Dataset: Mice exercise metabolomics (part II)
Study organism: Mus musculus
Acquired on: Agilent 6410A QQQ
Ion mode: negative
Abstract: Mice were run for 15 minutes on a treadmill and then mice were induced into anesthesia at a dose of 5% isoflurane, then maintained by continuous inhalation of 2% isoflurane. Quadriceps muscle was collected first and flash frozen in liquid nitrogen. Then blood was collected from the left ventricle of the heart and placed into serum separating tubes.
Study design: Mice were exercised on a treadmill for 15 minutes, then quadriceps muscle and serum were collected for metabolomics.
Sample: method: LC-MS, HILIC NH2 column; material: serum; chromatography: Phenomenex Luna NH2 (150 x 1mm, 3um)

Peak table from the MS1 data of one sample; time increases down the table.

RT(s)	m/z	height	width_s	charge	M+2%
662	121.031	1.0e3	55	-	-
662	234.922	8.2e2	20	-	-
662	330.970	7.6e2	7	-	-
663	250.985	1.1e3	13	-	-
665	262.061	7.6e2	22	-	-
665	380.974	7.1e2	29	-	-
667	330.081	1.4e3	52	-	-
668	276.051	1.1e3	16	-	-
668	194.989	7.8e2	6	-	-
669	174.954	1.1e3	37	-	-
669	150.888	1.1e3	87	-	-
669	347.089	8.4e2	20	-	-
670	487.292	1.1e3	22	-	-
671	132.923	7.6e2	31	-	-
672	329.096	8.3e2	6	-	-
672	233.040	8.1e2	9	-	-
673	276.054	1.0e3	9	-	-
674	116.967	1.8e3	125	-	-
674	255.825	1.1e3	13	-	-
674	327.023	1.0e3	8	-	-
675	417.074	1.2e3	99	-	-
675	250.040	1.2e3	16	-	-
675	513.295	8.2e2	10	-	-
675	174.060	8.1e2	21	-	-
676	316.062	1.0e3	17	-	-
678	288.908	1.4e3	8	-	-
679	261.133	8.9e2	34	-	-
680	256.239	1.5e3	25	-	-
680	280.984	8.9e2	5	-	-
681	177.038	9.6e2	15	-	-
681	389.120	7.1e2	29	-	-
682	330.925	8.1e2	10	-	-
683	388.128	9.9e2	12	-	-
683	174.835	7.4e2	9	-	-
684	326.032	8.3e2	7	-	-
684	134.973	8.0e2	54	-	-
685	193.057	1.8e3	12	-	-
685	256.236	1.3e3	38	-	-
685	312.910	1.1e3	71	-	-
686	230.986	8.7e2	36	-	-
686	271.087	8.5e2	29	-	-
686	968.002	8.1e2	88	-	-
687	136.893	9.2e2	24	-	-
688	263.056	1.6e3	75	-	-
688	255.825	1.2e3	17	-	-
689	284.267	9.8e2	35	-	-
689	341.033	9.6e2	29	-	-
689	130.996	7.4e2	8	-	-
689	253.015	7.0e2	11	-	-
690	176.047	2.0e3	70	-	-
690	331.108	1.2e3	39	-	-
690	347.092	1.0e3	29	-	-
690	192.070	8.3e2	49	-	-
690	304.063	7.6e2	18	-	-
690	489.287	7.1e2	14	-	-
691	389.127	8.3e2	9	-	-
691	489.279	7.2e2	29	-	-
691	211.931	7.2e2	7	-	-
691	297.827	7.0e2	16	-	-
692	234.925	9.8e2	13	-	-
693	330.979	7.0e2	30	-	-
695	177.036	8.9e2	9	-	-
696	326.031	9.3e2	23	-	-
696	271.158	7.3e2	18	-	-
697	388.134	8.5e2	31	-	-
698	250.044	1.2e3	20	-	-
699	164.837	1.1e3	44	-	-
700	515.288	7.9e2	10	-	-
700	661.369	7.4e2	40	-	-
700	472.250	7.3e2	50	-	-
701	255.827	1.2e3	13	-	-
701	230.988	1.0e3	32	-	-
702	276.052	1.4e3	31	-	-
702	316.066	1.3e3	56	-	-
702	233.041	8.3e2	10	-	-
703	288.069	1.2e3	65	-	-
704	173.959	9.2e2	25	-	-
706	327.020	1.2e3	16	-	-
707	250.983	1.5e3	38	-	-
707	304.066	7.9e2	28	-	-
709	168.838	1.6e3	103	-	-
709	132.870	1.4e3	80	-	-
709	250.042	1.1e3	31	-	-
709	152.940	9.8e2	32	-	-
711	201.808	7.2e2	17	-	-
712	330.083	1.3e3	31	-	-
712	277.052	7.1e2	20	-	-
713	326.025	8.9e2	7	-	-
713	174.058	7.4e2	13	-	-
714	347.092	1.0e3	13	-	-
714	517.273	7.6e2	13	-	-
714	433.293	7.0e2	18	-	-
715	262.062	7.8e2	12	-	-
716	136.935	1.3e3	14	-	-
716	271.089	8.1e2	22	-	-
716	252.981	8.0e2	21	-	-
716	169.835	8.0e2	68	-	-
716	271.154	7.9e2	11	-	-
717	470.257	1.2e3	81	-	-
717	329.094	1.0e3	45	-	-
